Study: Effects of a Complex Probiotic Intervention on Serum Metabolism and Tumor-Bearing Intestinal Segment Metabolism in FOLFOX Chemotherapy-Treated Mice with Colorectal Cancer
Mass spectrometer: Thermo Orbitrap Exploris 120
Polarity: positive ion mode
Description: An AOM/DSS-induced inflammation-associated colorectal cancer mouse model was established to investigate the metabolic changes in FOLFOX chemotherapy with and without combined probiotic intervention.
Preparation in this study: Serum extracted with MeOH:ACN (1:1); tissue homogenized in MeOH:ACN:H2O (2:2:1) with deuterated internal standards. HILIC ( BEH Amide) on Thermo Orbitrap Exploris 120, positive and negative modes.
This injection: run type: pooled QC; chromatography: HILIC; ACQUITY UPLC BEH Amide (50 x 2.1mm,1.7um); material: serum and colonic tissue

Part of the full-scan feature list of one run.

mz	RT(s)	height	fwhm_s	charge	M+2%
168.077	228	8.6e5	15	-	-
346.172	228	8.4e5	4	-	-
288.130	228	7.6e5	3	-	-
404.058	228	4.2e5	2	-	-
447.725	228	4.0e5	3	-	-
129.066	228	3.4e5	13	-	-
328.161	228	3.3e5	4	-	-
130.097	228	3.3e5	16	-	-
177.024	228	3.2e5	8	-	-
353.058	228	2.8e5	3	-	-
178.009	229	3.4e6	6	1	-
357.008	229	2.0e6	3	-	-
133.061	229	1.5e6	15	-	-
376.993	229	1.3e6	3	-	-
120.065	229	1.1e6	14	-	-
333.028	229	9.3e5	5	-	-
193.983	229	6.1e5	7	-	-
88.039	229	6.1e5	5	-	-
126.102	229	4.4e5	15	-	-
332.146	229	4.2e5	3	-	-
245.124	229	3.8e5	3	-	-
349.002	229	3.4e5	5	-	-
288.229	229	3.2e5	6	-	-
116.034	229	3.2e5	4	-	-
206.152	229	2.9e5	16	-	-
231.134	229	2.6e5	7	-	-
174.087	229	2.3e6	14	1	-
314.171	229	1.7e6	8	1	-
134.081	229	1.4e6	3	-	-
252.073	229	9.4e5	2	-	-
602.308	229	6.7e5	5	1	-
231.098	229	6.1e5	3	-	-
176.066	229	5.1e5	3	-	-
121.105	229	4.2e5	13	-	-
350.015	229	4.1e5	3	-	-
358.126	229	4.0e5	3	-	-
333.214	229	3.9e5	3	-	-
84.081	229	3.1e5	13	-	-
288.166	229	2.8e5	3	-	-
369.213	229	2.7e5	6	-	-
336.165	229	2.6e5	7	-	-
208.118	229	2.5e5	13	-	-
283.165	230	2.4e6	3	-	-
740.877	230	9.5e5	3	2	-
271.165	230	7.4e5	3	-	-
357.213	230	5.9e5	4	-	-
387.140	230	4.5e5	4	-	-
257.125	230	3.4e5	13	-	-
403.194	230	2.9e5	3	-	-
123.055	230	2.6e5	14	-	-
345.127	230	2.4e5	4	-	-
162.076	231	1.9e6	3	-	-
324.097	231	8.8e5	3	-	-
175.108	231	7.7e5	3	-	-
199.991	231	7.1e5	7	-	-
417.271	231	5.2e5	3	-	-
299.160	231	4.6e5	4	-	-
88.112	231	4.3e5	51	-	-
416.225	231	3.8e5	3	-	-
218.125	231	3.5e5	3	-	-
178.993	231	2.6e5	6	-	-
370.984	231	2.5e5	5	-	-
297.968	231	2.4e5	6	-	-
331.209	231	3.1e6	3	1	-
220.118	231	1.9e6	3	-	-
430.205	231	1.0e6	3	-	-
258.144	231	9.9e5	3	-	-
156.102	231	8.9e5	4	-	-
303.130	231	8.6e5	4	-	-
487.263	231	8.0e5	3	-	-
286.043	231	5.6e5	3	-	-
389.215	231	5.4e5	3	-	-
441.156	231	2.8e5	3	-	-
291.076	231	2.7e5	7	-	-
280.035	232	1.3e6	3	-	-
402.209	232	9.3e5	3	-	-
129.102	232	5.7e5	9	-	-
295.166	232	4.6e5	3	-	-
589.356	232	4.0e5	3	-	-
107.967	232	3.6e5	11	-	-
241.079	232	3.5e5	3	-	-
148.097	232	3.3e5	11	-	-
347.193	232	3.2e5	3	-	-
352.055	232	2.6e5	6	-	-
287.171	233	2.7e6	3	1	-
276.156	233	2.6e6	3	-	-
72.081	233	1.5e6	12	-	-
266.123	233	1.5e6	5	1	-
146.165	233	1.4e6	12	1	-
401.215	233	1.1e6	4	-	-
270.145	233	1.1e6	11	1	-
89.107	233	1.0e6	13	-	-
330.073	233	8.9e5	9	1	-
306.155	233	5.7e5	2	-	-
417.246	233	5.3e5	5	-	-
172.072	233	4.8e5	3	-	-
370.053	233	4.4e5	4	-	-
235.129	233	4.0e5	5	-	-
288.106	233	3.1e5	3	-	-
278.077	233	2.9e5	5	-	-
392.035	233	2.7e5	3	-	-
128.953	233	2.5e5	9	-	-
248.113	233	2.5e5	6	-	-
310.087	233	2.4e5	8	-	-
348.070	234	2.9e6	5	1	-
272.172	234	1.8e6	4	1	-
200.032	234	1.7e6	3	-	-
91.050	234	1.0e6	13	-	-
413.203	234	6.2e5	4	1	-
375.188	234	6.0e5	3	-	-
436.243	234	5.2e5	5	2	-
272.161	234	3.2e5	5	-	-
257.075	234	2.6e5	3	-	-
227.103	234	2.4e5	3	-	-
304.017	235	2.3e6	4	1	-
235.092	235	1.7e6	4	-	-
316.150	235	1.1e6	3	-	-
110.071	235	7.9e5	13	-	-
147.113	235	6.2e5	15	-	-
157.083	235	5.2e5	12	-	-
388.231	235	4.4e5	4	-	-
302.146	235	3.6e5	4	-	-
83.060	236	2.6e6	52	-	-
243.109	236	2.2e6	3	-	-
298.009	236	1.4e6	4	-	-
217.082	236	1.4e6	3	-	-
205.118	236	1.2e6	3	-	-
106.050	236	1.2e6	5	-	-
389.178	236	9.4e5	3	-	-
242.042	236	9.2e5	3	-	-
347.204	236	8.8e5	5	-	-
319.991	236	8.8e5	5	-	-
519.099	236	8.1e5	3	-	-
541.081	236	7.9e5	3	-	-
203.150	236	7.4e5	15	-	-
298.101	236	7.1e5	3	-	-
218.077	236	5.8e5	3	-	-
173.021	236	5.5e5	5	-	-
309.095	236	5.0e5	11	-	-
563.063	236	4.8e5	3	-	-
474.268	236	4.8e5	3	-	-
284.085	236	4.8e5	3	-	-
314.075	236	4.4e5	3	-	-
598.306	236	4.3e5	7	2	-
403.230	236	3.5e5	3	-	-
325.999	236	3.4e5	3	-	-
334.172	236	2.9e5	3	-	-
188.092	236	2.9e5	3	-	-
300.059	236	2.9e5	2	-	-
377.216	236	2.6e5	4	-	-
140.118	236	2.5e5	14	-	-
249.119	236	3.3e6	4	1	-
241.129	236	3.2e6	3	1	-
290.207	236	1.7e6	4	1	-
342.166	236	1.4e6	3	1	-
262.103	236	1.1e6	5	-	-
231.109	236	1.1e6	4	-	-
128.071	236	8.7e5	14	-	-
272.124	236	6.1e5	3	-	-
343.234	236	5.6e5	5	-	-
331.111	236	5.2e5	3	-	-
309.129	236	5.2e5	4	-	-
221.077	236	4.0e5	3	-	-
545.286	236	3.2e5	4	-	-
381.213	236	2.9e5	8	-	-
191.139	236	2.7e5	15	-	-
423.043	237	2.7e6	3	-	-
177.033	237	2.1e6	4	-	-
447.220	237	1.9e6	3	-	-
355.092	237	1.7e6	3	1	-
300.155	237	1.5e6	4	1	-
345.084	237	1.5e6	4	-	-
314.124	237	1.2e6	3	1	-
286.140	237	1.2e6	4	1	-
417.209	237	1.1e6	3	-	-
349.100	237	9.9e5	3	-	-
343.209	237	9.0e5	5	-	-
391.194	237	8.7e5	3	-	-
122.081	237	7.7e5	12	-	-
323.102	237	6.9e5	4	-	-
322.070	237	6.0e5	4	-	-
228.027	237	5.2e5	4	-	-
361.058	237	4.9e5	3	-	-
317.182	237	4.2e5	3	-	-
289.187	237	4.2e5	3	-	-
377.074	237	4.1e5	3	-	-
351.096	237	3.3e5	3	-	-
367.066	237	3.2e5	3	-	-
70.065	237	3.0e5	15	-	-
288.065	237	3.0e5	5	-	-
210.134	237	2.9e5	5	-	-
250.009	237	2.7e5	4	-	-
222.097	237	2.5e5	3	-	-
430.704	238	3.6e6	3	2	-
262.176	238	2.5e6	3	-	-
116.070	238	2.0e6	15	-	-
303.177	238	1.7e6	3	-	-
302.135	238	8.1e5	3	-	-
271.104	238	6.7e5	4	-	-
140.002	238	5.5e5	13	-	-
341.182	238	5.3e5	11	-	-
181.028	238	4.4e5	34	-	-
411.745	238	4.4e5	6	2	-
280.139	238	3.7e5	3	-	-
373.220	238	3.4e5	4	-	-
427.205	238	3.3e5	3	-	-
188.055	238	2.9e5	4	-	-
418.242	238	2.8e5	5	-	-
411.224	238	2.7e5	5	-	-
274.103	238	3.4e6	3	-	-
229.118	238	2.0e6	4	-	-
303.130	238	1.1e6	3	-	-
367.198	238	1.0e6	6	1	-
266.160	238	6.9e5	3	-	-
247.094	238	6.6e5	5	-	-
245.124	238	5.7e5	3	-	-
275.135	238	5.2e5	3	-	-
288.130	238	3.2e5	3	-	-
309.014	238	2.6e5	3	-	-
369.035	238	2.5e5	3	-	-
244.093	239	3.8e5	4	-	-
144.982	240	1.2e6	16	1	50
521.101	240	2.6e5	4	-	-
248.022	240	2.7e6	3	-	-
363.016	240	1.6e6	3	-	-
593.004	240	1.5e6	3	-	-
707.998	240	1.3e6	3	-	-
478.010	240	1.3e6	3	-	-
230.995	240	8.6e5	3	-	-
822.992	240	4.9e5	3	-	-
709.995	240	3.8e5	3	-	-
595.000	240	3.4e5	3	-	-
565.139	241	7.7e5	4	1	-
367.971	241	2.5e5	4	-	-
204.087	242	1.1e6	3	-	-
186.076	242	4.3e5	3	-	-
191.066	242	2.6e5	3	-	-
177.123	243	1.2e6	16	1	-
142.938	243	1.2e6	3	-	-
262.888	243	7.1e5	3	-	-
278.862	243	6.7e5	3	-	-
158.912	243	5.5e5	3	-	-
412.113	243	4.9e5	4	-	-
608.089	243	4.0e5	3	-	-
276.119	243	3.7e6	4	1	3
132.077	243	3.7e6	22	1	-
293.098	243	2.1e6	3	1	-
235.092	243	1.8e6	4	1	-
262.103	243	1.4e6	5	1	-
336.088	243	7.7e5	4	-	-
229.118	243	7.4e5	4	-	-
504.242	243	4.5e5	3	-	-
256.094	243	4.2e5	5	-	-
275.135	243	3.8e5	3	-	-
362.084	243	3.7e5	5	-	-
242.079	243	3.5e5	5	-	-
164.920	243	3.4e5	3	-	-
341.182	243	3.1e5	4	-	-
219.097	243	2.9e5	3	-	-
346.172	243	2.5e5	3	-	-
330.073	243	2.4e5	23	-	-
148.060	244	3.7e6	8	1	7
130.050	244	2.7e6	9	1	-
363.187	244	2.4e6	3	1	-
116.070	244	2.2e6	34	1	-
174.087	244	1.5e6	21	-	-
289.162	244	1.5e6	6	1	-
154.074	244	1.4e6	8	-	-
404.168	244	1.3e6	3	-	-
120.065	244	1.1e6	13	-	-
133.061	244	1.0e6	8	-	-
411.745	244	8.9e5	5	2	-
477.005	244	8.3e5	3	-	-
430.193	244	8.3e5	2	-	-
278.160	244	7.9e5	4	2	-
261.119	244	7.5e5	3	-	-
176.103	244	7.0e5	7	-	-
397.208	244	6.9e5	4	1	-
300.203	244	6.2e5	13	-	-
272.088	244	6.0e5	4	-	-
418.205	244	6.0e5	3	-	-
414.246	244	5.7e5	5	1	-
488.236	244	5.5e5	3	-	-
84.044	244	5.3e5	15	-	-
332.157	244	4.7e5	4	-	-
492.980	244	4.1e5	3	-	-
433.205	244	3.2e5	4	-	-
280.139	244	3.1e5	5	-	-
70.065	244	3.1e5	12	-	-
388.231	244	3.0e5	6	-	-
159.076	244	2.7e5	10	-	-
397.165	244	2.5e5	7	-	-
102.055	244	2.5e5	27	-	-
292.114	245	1.9e6	3	-	-
373.030	245	1.4e6	3	-	-
203.103	245	1.2e6	4	-	-
379.038	245	1.1e6	3	-	-
276.192	245	9.6e5	4	1	-
426.048	245	7.9e5	4	1	-
221.113	245	7.8e5	4	-	-
91.050	245	6.5e5	19	-	-
395.012	245	6.0e5	3	-	-
370.053	245	4.1e5	6	-	-
351.159	245	3.5e5	7	-	-
126.102	245	3.0e5	26	-	-
329.157	245	3.0e5	4	-	-
140.118	245	2.6e5	33	-	-
359.156	245	5.1e5	3	-	-
359.204	245	4.4e5	9	-	-
390.198	245	3.8e5	3	-	-
418.242	245	2.5e5	6	-	-
247.129	246	2.4e6	3	1	-
260.172	246	2.2e6	10	1	-
285.119	246	4.8e5	13	-	-
336.140	246	3.7e5	5	-	-
280.092	246	3.7e5	15	-	-
241.031	246	3.4e5	19	-	-
333.141	246	2.8e5	4	-	-
168.077	246	2.6e5	23	-	-
416.251	246	2.6e5	4	-	-
324.059	247	3.4e6	6	1	-
246.156	247	3.2e6	9	1	-
405.198	247	1.9e6	3	-	-
346.041	247	1.2e6	5	1	-
170.092	247	1.2e6	23	1	-
250.645	247	9.4e5	3	2	-
112.050	247	8.9e5	5	-	-
319.114	247	8.1e5	3	-	-
112.087	247	7.9e5	20	-	-
341.096	247	6.9e5	3	-	-
492.242	247	5.1e5	3	-	-
362.015	247	3.7e5	5	-	-
216.985	247	3.4e5	5	-	-
361.183	247	3.4e5	5	-	-
166.086	247	3.1e5	35	-	-
633.332	247	2.5e5	4	-	-
214.969	247	2.5e5	4	-	-
317.193	247	2.0e6	5	1	-
416.226	247	7.4e5	5	1	-
246.109	247	6.1e5	3	-	-
104.071	247	5.5e5	33	-	-
333.188	247	4.4e5	5	-	-
143.081	247	3.0e5	25	-	-
343.197	247	2.9e5	3	-	-
212.043	248	3.2e6	3	-	-
180.088	248	2.5e6	3	-	-
568.139	248	2.0e6	3	1	10
275.160	248	2.0e6	6	1	-
248.160	248	1.1e6	11	1	-
289.187	248	6.0e5	3	-	-
626.308	248	5.5e5	3	-	-
345.214	248	5.0e5	7	-	-
550.128	248	4.8e5	3	-	-
590.121	248	4.0e5	3	-	-
233.113	248	3.7e5	3	-	-
568.185	249	1.9e6	3	1	-
563.230	249	9.4e5	3	1	-
546.203	249	8.1e5	3	1	-
475.263	249	7.1e5	4	-	-
584.159	249	6.7e5	3	-	-
375.199	249	5.0e5	3	-	-
238.135	249	2.8e5	3	-	-
216.014	249	2.6e5	3	-	-
290.146	249	2.8e6	4	1	3
315.080	249	2.6e6	3	1	-
262.151	249	2.1e6	7	1	-
489.115	249	2.0e6	3	-	-
234.145	249	1.9e6	5	1	-
313.064	249	1.4e6	3	-	-
291.082	249	9.4e5	3	-	-
329.038	249	7.6e5	3	-	-
244.022	249	6.1e5	3	-	-
274.990	249	3.5e5	9	-	-
266.004	249	3.3e5	3	-	-
270.169	249	2.9e5	7	2	-
364.066	250	6.2e5	6	-	-
342.166	250	3.3e5	7	-	-
261.156	251	2.8e6	3	1	7
339.097	251	2.7e6	3	1	-
361.079	251	2.0e6	3	-	-
420.163	251	1.6e6	3	1	-
374.215	251	1.2e6	7	1	-
174.135	251	1.1e6	7	1	-
377.053	251	7.7e5	3	-	-
404.226	251	4.7e5	10	-	-
182.058	251	3.5e5	4	-	-
405.210	251	2.7e5	4	-	-
383.061	251	2.4e5	3	-	-
188.176	251	2.1e6	22	1	-
345.071	251	1.8e6	6	1	-
72.081	251	8.3e5	21	-	-
447.068	251	7.8e5	3	-	-
245.150	251	6.7e5	5	-	-
343.234	251	5.9e5	7	1	-
204.087	251	5.7e5	5	-	-
654.096	251	5.6e5	3	-	-
363.082	251	5.2e5	6	-	-
181.028	251	3.7e5	30	-	-
544.284	251	3.6e5	4	-	-
158.165	252	3.6e6	19	1	-
